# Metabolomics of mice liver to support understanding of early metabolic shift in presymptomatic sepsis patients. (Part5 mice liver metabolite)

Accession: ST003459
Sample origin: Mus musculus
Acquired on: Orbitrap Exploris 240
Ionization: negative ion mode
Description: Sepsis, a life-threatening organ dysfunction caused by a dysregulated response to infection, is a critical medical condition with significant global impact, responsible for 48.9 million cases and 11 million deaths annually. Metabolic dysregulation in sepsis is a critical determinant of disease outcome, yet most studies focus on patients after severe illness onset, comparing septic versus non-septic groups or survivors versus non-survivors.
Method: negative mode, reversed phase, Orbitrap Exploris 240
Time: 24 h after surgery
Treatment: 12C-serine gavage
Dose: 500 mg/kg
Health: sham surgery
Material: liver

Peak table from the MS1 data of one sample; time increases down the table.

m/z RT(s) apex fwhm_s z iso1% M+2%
496.055 334 2.6e5 3 - - -
426.073 334 2.5e5 3 - - -
147.045 334 2.5e5 3 - - -
497.062 334 2.2e5 3 - - -
351.005 334 1.8e5 3 - - -
318.010 334 1.8e5 3 - - -
367.961 334 1.6e5 3 - - -
312.951 334 1.5e5 3 - - -
377.989 334 1.4e5 3 - - -
420.035 334 1.2e5 3 - - -
472.077 334 1.2e5 3 - - -
322.980 334 1.0e5 3 - - -
117.056 334 1.0e5 3 - - -
118.993 334 1.0e5 116 - - -
374.049 334 1.0e5 3 - - -
253.968 334 9.6e4 3 - - -
441.045 334 8.8e4 3 - - -
326.992 334 8.6e4 3 - - -
280.041 334 8.4e4 3 - - -
294.030 334 7.8e4 3 - - -
297.939 334 7.4e4 3 - - -
421.927 334 6.9e4 3 - - -
157.931 334 6.9e4 9 - - -
308.007 334 6.5e4 5 - - -
316.964 334 6.3e4 3 - - -
143.952 334 6.0e4 9 - - -
584.121 334 6.0e4 3 - - -
282.007 334 5.4e4 3 - - -
256.973 334 5.2e4 3 - - -
301.933 334 5.2e4 3 - - -
314.948 334 4.9e4 5 - - -
293.939 334 4.6e4 3 - - -
263.996 334 4.5e4 3 - - -
254.976 335 1.9e5 3 - - -
483.294 335 1.6e5 3 - - -
302.172 335 1.3e5 3 - - -
355.000 335 1.3e5 4 - - -
455.933 335 1.2e5 4 - - -
306.999 335 9.7e4 4 - - -
532.032 335 7.5e4 3 - - -
575.006 335 7.0e4 3 - - -
297.978 335 5.5e4 3 - - -
298.966 336 2.7e5 5 - - -
376.982 336 1.6e5 5 - - -
361.105 336 1.4e5 3 - - -
288.937 336 1.3e5 5 - - -
300.963 336 9.0e4 5 - - -
290.934 336 7.8e4 5 - - -
244.130 336 7.8e4 3 - - -
473.187 336 7.0e4 3 - - -
302.136 336 6.7e4 3 - - -
630.866 336 6.1e4 5 - - -
426.930 336 5.4e4 4 - - -
371.241 336 4.6e4 3 - - -
382.006 336 3.6e5 3 1 15 40
371.977 336 2.3e5 3 - - -
373.974 336 1.4e5 3 - - -
422.987 336 7.9e4 2 - - -
324.913 336 6.7e4 5 - - -
158.908 336 6.2e4 4 - - -
321.972 336 5.8e4 5 - - -
326.910 336 5.3e4 4 - - -
366.953 336 4.8e4 5 - - -
137.899 337 2.9e5 12 - - -
400.170 337 2.5e5 3 1 19 -
197.902 337 1.3e5 12 - - -
566.282 337 1.0e5 3 - - -
123.902 337 1.0e5 12 - - -
322.154 337 7.7e4 3 - - -
511.793 337 7.1e4 25 - - -
236.929 337 5.9e4 43 - - -
349.173 337 5.1e4 3 - - -
132.868 338 3.3e5 41 - - -
126.881 338 2.7e5 57 - - -
258.146 338 2.4e5 3 - - -
735.490 338 2.0e5 3 1 39 -
239.903 338 1.9e5 60 - - -
164.836 338 1.8e5 27 - - -
157.872 338 1.5e5 30 - - -
189.858 338 1.1e5 26 - - -
193.877 338 1.0e5 33 - - -
357.089 338 7.3e4 3 - - -
404.022 338 6.4e4 3 - - -
407.230 338 6.0e4 3 - - -
474.257 338 2.9e5 3 1 22 -
134.865 338 2.6e5 39 - - -
128.878 338 2.0e5 55 - - -
639.177 338 1.8e5 3 1 31 -
418.090 338 1.8e5 3 - - -
172.868 338 1.7e5 36 - - -
185.845 338 1.2e5 33 - - -
238.858 338 1.1e5 11 - - -
568.311 338 7.5e4 3 - - -
197.808 338 7.4e4 18 - - -
366.131 338 7.3e4 3 - - -
346.047 338 7.3e4 3 - - -
631.307 338 5.7e4 3 - - -
336.018 338 5.5e4 3 - - -
210.884 338 5.4e4 26 - - -
604.288 338 5.3e4 3 - - -
188.986 338 5.3e4 3 - - -
187.861 339 1.8e5 25 - - -
288.157 339 1.3e5 3 - - -
421.974 339 1.2e5 2 - - -
432.003 339 1.2e5 2 - - -
216.981 339 6.1e4 3 - - -
465.787 339 5.9e4 31 - - -
456.210 339 5.9e4 3 - - -
388.173 340 3.3e5 3 1 19 -
424.058 340 1.4e5 3 - - -
317.126 340 1.3e5 3 - - -
414.028 340 1.0e5 2 - - -
267.074 340 7.1e4 3 - - -
379.060 340 5.9e4 3 - - -
415.232 340 5.6e4 3 - - -
405.997 341 6.5e4 3 - - -
344.183 341 5.5e4 4 - - -
272.162 341 4.9e4 3 - - -
187.109 342 2.4e5 3 - - -
306.008 342 2.3e5 3 - - -
316.036 342 1.9e5 3 - - -
341.984 342 1.7e5 3 - - -
343.981 342 1.1e5 3 - - -
380.230 342 1.1e5 3 - - -
547.220 342 1.0e5 3 - - -
172.830 342 8.1e4 25 - - -
308.005 342 7.6e4 3 - - -
285.107 342 5.8e4 3 - - -
399.273 342 4.9e4 3 - - -
168.836 342 8.8e4 24 - - -
219.845 343 2.4e5 11 - - -
221.842 343 1.5e5 12 - - -
170.833 343 1.4e5 25 - - -
136.863 343 1.0e5 39 - - -
257.819 343 8.5e4 11 - - -
255.822 343 8.2e4 11 - - -
163.847 343 8.2e4 11 - - -
134.988 343 7.6e4 27 - - -
219.863 343 7.4e4 7 - - -
209.834 343 7.2e4 11 - - -
240.855 343 6.6e4 12 - - -
265.851 343 6.3e4 11 - - -
332.183 343 6.0e4 3 - - -
129.867 343 5.4e4 17 - - -
199.899 343 5.4e4 12 - - -
229.874 344 2.6e5 12 - - -
207.837 344 2.2e5 11 - - -
231.135 344 2.1e5 3 - - -
205.840 344 2.1e5 11 - - -
167.928 344 1.1e5 11 - - -
346.162 344 9.6e4 3 - - -
921.965 344 9.5e4 3 2 77 -
161.850 344 9.2e4 11 - - -
238.875 344 7.4e4 11 - - -
195.811 344 6.8e4 11 - - -
213.915 344 6.6e4 11 - - -
201.889 344 5.8e4 12 - - -
187.873 344 4.8e4 13 - - -
91.912 344 4.7e4 12 - - -
170.871 344 2.5e5 35 - - -
211.918 344 2.1e5 11 - - -
389.053 344 1.4e5 3 - - -
368.995 344 1.3e5 3 - - -
379.024 344 1.1e5 3 - - -
370.992 344 8.5e4 2 - - -
344.055 344 7.9e4 3 - - -
338.184 344 5.9e4 3 - - -
223.902 344 5.6e4 12 - - -
358.123 344 5.3e4 3 - - -
210.950 344 5.1e4 36 - - -
312.118 344 5.0e4 2 - - -
203.886 344 4.6e4 11 - - -
183.848 345 2.2e5 26 - - -
197.890 345 8.6e4 34 - - -
257.914 345 8.2e4 11 - - -
338.136 345 7.9e4 3 - - -
352.064 345 7.2e4 3 - - -
148.879 345 5.7e4 13 - - -
328.827 345 5.5e4 33 - - -
712.473 345 5.3e4 3 - - -
275.880 345 5.0e4 13 - - -
727.343 346 1.6e5 3 1 34 -
917.413 346 1.1e5 3 - - -
371.266 346 1.1e5 3 - - -
153.900 346 9.0e4 33 - - -
231.871 346 8.7e4 12 - - -
360.178 346 7.6e4 3 - - -
256.955 346 1.3e5 36 - - -
424.058 346 9.7e4 3 - - -
404.000 346 8.2e4 3 - - -
358.198 347 3.5e5 3 1 21 -
273.109 347 1.9e5 3 - - -
290.115 347 1.2e5 3 - - -
277.120 347 8.2e4 4 - - -
471.294 347 8.0e4 3 - - -
317.020 348 3.1e5 3 - - -
526.103 348 3.1e5 3 - - -
272.023 348 2.3e5 3 - - -
155.874 348 2.1e5 29 - - -
281.099 348 2.1e5 3 - - -
318.029 348 1.9e5 3 - - -
421.209 348 1.9e5 3 - - -
288.067 348 1.5e5 3 - - -
301.026 348 1.2e5 2 - - -
378.945 348 1.2e5 3 - - -
286.091 348 1.2e5 3 - - -
380.942 348 1.2e5 3 - - -
417.953 348 1.1e5 3 - - -
329.998 348 1.0e5 3 - - -
304.996 348 8.4e4 3 - - -
353.967 348 8.0e4 3 - - -
386.016 348 7.9e4 3 - - -
403.069 348 7.1e4 3 - - -
365.975 348 6.2e4 3 - - -
402.980 348 6.1e4 3 - - -
407.924 348 6.0e4 3 - - -
346.962 348 5.9e4 3 - - -
543.108 348 3.2e5 3 1 19 -
507.132 348 2.3e5 3 1 33 -
380.031 348 2.0e5 3 1 18 -
370.002 348 1.7e5 3 - - -
359.974 348 1.4e5 3 - - -
254.080 348 1.2e5 3 - - -
350.172 348 1.0e5 3 - - -
366.983 348 9.1e4 3 - - -
244.100 348 8.6e4 3 - - -
589.286 348 8.4e4 3 - - -
146.082 348 7.4e4 3 - - -
335.034 348 6.4e4 3 - - -
331.142 348 6.0e4 3 - - -
335.019 348 5.4e4 3 - - -
380.183 349 1.9e5 3 - - -
382.101 349 1.7e5 2 - - -
361.971 349 8.3e4 3 - - -
385.009 349 8.2e4 5 - - -
371.999 349 7.4e4 3 - - -
392.035 349 5.6e4 3 - - -
374.981 350 9.9e4 3 1 23 -
316.152 350 4.9e4 3 - - -
272.162 350 4.5e4 3 - - -
286.177 350 1.2e5 5 - - -
322.003 350 9.7e4 3 - - -
313.971 350 6.7e4 2 - - -
287.034 350 4.8e4 3 - - -
366.015 351 2.4e5 3 - - -
227.104 351 2.2e5 3 - - -
355.987 351 1.9e5 3 - - -
345.958 351 1.4e5 2 - - -
332.032 351 1.3e5 3 - - -
130.087 351 9.3e4 3 - - -
311.974 351 8.8e4 3 - - -
100.934 352 2.7e5 21 - - -
429.199 352 1.1e5 3 - - -
298.141 352 1.1e5 3 - - -
344.183 352 9.7e4 3 - - -
847.407 352 9.1e4 3 - - -
348.995 352 7.0e4 3 - - -
359.024 352 5.3e4 3 - - -
334.023 352 4.9e4 3 - - -
371.230 352 3.7e5 3 1 17 -
301.050 352 2.0e5 3 - - -
300.041 352 1.7e5 3 - - -
291.021 352 1.3e5 3 - - -
326.997 352 9.6e4 3 - - -
328.994 352 8.5e4 3 - - -
303.050 352 8.1e4 3 - - -
446.980 352 7.4e4 3 - - -
344.051 352 7.0e4 3 - - -
269.112 352 7.0e4 3 - - -
414.034 352 6.4e4 3 - - -
305.081 352 4.6e4 3 - - -
288.157 353 2.8e5 3 1 14 -
324.133 353 1.9e5 2 - - -
402.150 353 1.4e5 3 - - -
233.097 353 4.8e4 3 - - -
345.128 354 3.2e5 3 - - -
356.000 354 2.6e5 3 1 33 69
304.130 354 2.3e5 3 - - -
322.020 354 1.7e5 3 - - -
331.060 354 1.2e5 3 - - -
587.246 354 1.2e5 3 2 61 -
321.031 354 1.0e5 3 - - -
299.123 354 1.0e5 3 - - -
333.060 354 7.8e4 3 - - -
326.130 354 6.2e4 3 - - -
759.865 354 6.0e4 3 2 87 -
366.029 354 5.8e4 3 - - -
399.047 354 5.6e4 3 - - -
226.120 354 5.1e4 6 - - -
331.178 354 8.6e4 3 - - -
308.864 354 5.6e4 36 - - -
724.820 354 5.0e4 2 2 46 -
381.155 355 3.4e5 3 1 15 28
279.084 355 2.2e5 3 - - -
345.178 355 1.7e5 3 1 15 -
408.174 355 1.6e5 3 - - -
391.183 355 9.5e4 3 - - -
318.110 355 6.9e4 3 - - -
424.007 355 6.6e4 3 - - -
413.978 355 5.2e4 3 - - -
211.918 356 2.1e5 21 - - -
129.936 356 2.0e5 19 - - -
207.837 356 2.0e5 5 - - -
197.902 356 1.3e5 12 - - -
167.928 356 1.2e5 21 - - -
213.915 356 8.2e4 9 - - -
163.847 356 6.8e4 5 - - -
219.863 356 6.4e4 10 - - -
201.889 356 6.2e4 6 - - -
148.879 356 6.2e4 5 - - -
248.903 356 6.1e4 21 - - -
119.908 356 5.0e4 14 - - -
343.130 356 1.2e5 3 - - -
358.198 356 8.2e4 3 - - -
354.021 357 3.1e5 3 - - -
311.107 357 2.4e5 4 1 19 -
356.017 357 2.0e5 3 - - -
355.028 357 1.5e5 3 - - -
319.052 357 1.0e5 3 - - -
248.887 357 9.9e4 21 - - -
357.025 357 9.1e4 3 - - -
297.143 357 6.7e4 3 - - -
172.991 357 4.7e4 3 - - -
558.238 358 1.4e5 3 - - -
481.144 358 1.4e5 3 - - -
329.081 358 1.3e5 3 - - -
459.319 358 1.2e5 3 - - -
286.177 358 1.0e5 3 - - -
480.223 358 5.6e4 3 - - -
328.073 358 5.4e4 3 - - -
332.183 358 4.9e4 4 - - -
699.424 359 3.2e5 3 2 71 -
241.119 359 2.3e5 3 - - -
373.123 359 2.3e5 3 1 14 -
358.047 359 1.9e5 3 - - -
281.112 359 1.5e5 3 - - -
313.049 359 1.3e5 3 - - -
722.427 359 1.2e5 3 2 98 -
348.018 359 1.1e5 3 - - -
444.211 359 1.0e5 3 - - -
383.995 359 7.8e4 2 - - -
349.026 359 7.1e4 3 - - -
865.384 359 6.6e4 3 1 48 53
356.183 359 5.8e4 3 - - -
535.266 360 1.4e5 3 - - -
330.204 360 1.4e5 3 - - -
788.864 360 1.1e5 3 2 73 -
408.177 360 8.6e4 3 - - -
562.285 360 7.4e4 3 - - -
613.282 360 6.5e4 3 - - -
545.295 360 6.2e4 3 - - -
359.055 360 4.7e4 3 - - -
293.078 360 4.5e4 3 - - -
350.172 360 1.7e5 3 - - -
458.226 360 9.1e4 3 - - -
355.969 360 5.3e4 3 - - -
130.087 361 2.4e5 3 - - -
359.107 361 2.2e5 3 - - -
267.081 361 1.6e5 3 - - -
267.096 361 1.4e5 3 - - -
345.039 361 1.1e5 3 - - -
299.919 361 8.5e4 30 - - -
506.223 361 8.4e4 2 - - -
471.208 361 7.7e4 3 - - -
210.077 361 7.2e4 3 - - -
391.946 361 5.1e4 3 - - -
414.186 362 3.7e5 3 1 16 -
332.125 362 2.0e5 3 - - -
344.031 362 1.6e5 3 - - -
336.170 362 1.2e5 3 - - -
947.508 362 9.8e4 3 1 41 -
488.267 362 8.9e4 3 - - -
334.003 362 8.8e4 3 - - -
363.188 362 8.6e4 3 - - -
299.034 362 7.3e4 3 - - -
791.443 362 9.2e4 3 - - -
291.102 362 7.6e4 3 - - -
227.140 363 3.6e5 13 1 12 -
240.135 363 1.8e5 3 - - -
308.138 363 1.1e5 3 - - -
319.098 363 1.1e5 3 - - -
318.167 363 9.6e4 3 - - -
386.155 363 7.2e4 3 - - -
361.155 363 6.0e4 4 - - -
373.173 363 6.0e4 4 - - -
315.168 363 5.3e4 3 - - -
330.167 363 4.7e4 4 - - -
321.985 364 2.5e5 3 - - -
332.014 364 2.2e5 3 - - -
347.089 364 2.0e5 3 - - -
536.201 364 1.3e5 3 - - -
199.109 364 1.3e5 3 - - -
357.962 364 1.1e5 4 - - -
323.982 364 9.3e4 3 - - -
438.073 364 8.9e4 3 - - -
322.993 364 8.2e4 3 - - -
359.958 364 8.2e4 3 - - -
579.830 364 7.7e4 3 - - -
734.385 364 7.4e4 3 - - -
817.434 364 6.0e4 3 - - -
